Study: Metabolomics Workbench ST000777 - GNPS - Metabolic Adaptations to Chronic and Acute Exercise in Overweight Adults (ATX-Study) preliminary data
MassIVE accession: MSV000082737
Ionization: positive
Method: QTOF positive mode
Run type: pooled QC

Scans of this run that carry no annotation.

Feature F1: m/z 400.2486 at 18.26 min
strong (>30%): 383.2766 339.9718 271.1542 257.9700
medium (5-30%): 256.9643 88.1138 338.9670 340.0038 279.9313 121.0640 214.9514 89.0639 88.0781
weak (<5%): 317.9626 133.0872 73.0300 183.1024 340.0338 165.0946 98.9724 256.9790 327.1922

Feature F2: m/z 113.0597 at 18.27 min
strong (>30%): 84.9979 113.0566
medium (5-30%): 53.0074

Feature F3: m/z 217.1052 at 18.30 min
strong (>30%): 217.1024 157.0203 98.9775
medium (5-30%): 156.9322 114.9282 114.9166

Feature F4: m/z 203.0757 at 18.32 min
strong (>30%): 143.0549 101.0093 82.9984
medium (5-30%): 143.0178 203.0765 186.1177 161.0665 128.9539
weak (<5%): 101.9511 143.0798

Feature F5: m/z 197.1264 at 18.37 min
strong (>30%): 197.1293 113.0356 152.9302
medium (5-30%): 155.0804 155.0947 180.0892

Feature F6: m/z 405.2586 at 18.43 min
strong (>30%): 405.2630 238.9146 241.0245
medium (5-30%): 222.8812 344.9198 322.9834 194.9256 256.9694 345.0792 256.9628 282.9403 280.9578 282.9812 212.9350 247.0083 240.9617 345.0194 338.9652 178.8855 300.9529 154.9069 345.0374

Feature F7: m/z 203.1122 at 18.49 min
strong (>30%): 143.0567 82.9982 101.0108 203.1143
medium (5-30%): 161.0667 185.0361 143.0171 143.0340

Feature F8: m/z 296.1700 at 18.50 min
strong (>30%): 279.1591 149.0228 251.1421 278.1797 240.0836
medium (5-30%): 101.0621 166.0070 254.1483 209.1683 84.0840 103.0382 73.0316

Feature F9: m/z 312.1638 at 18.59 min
strong (>30%): 312.1678 183.1024 239.1477
medium (5-30%): 267.1431 295.1877 121.0663 133.0860 295.1435 73.0315 177.1107
weak (<5%): 249.1278 165.0900 156.1047

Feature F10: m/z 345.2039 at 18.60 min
strong (>30%): 328.0825 345.2030 262.9842 328.0122
medium (5-30%): 225.0077 284.9715 285.0725 98.9847 252.0052 240.9680 174.9957 181.0165 175.9995 194.9284 153.0624 241.0608 328.1976 181.0062 180.9765 282.8891
weak (<5%): 241.0755 104.9940
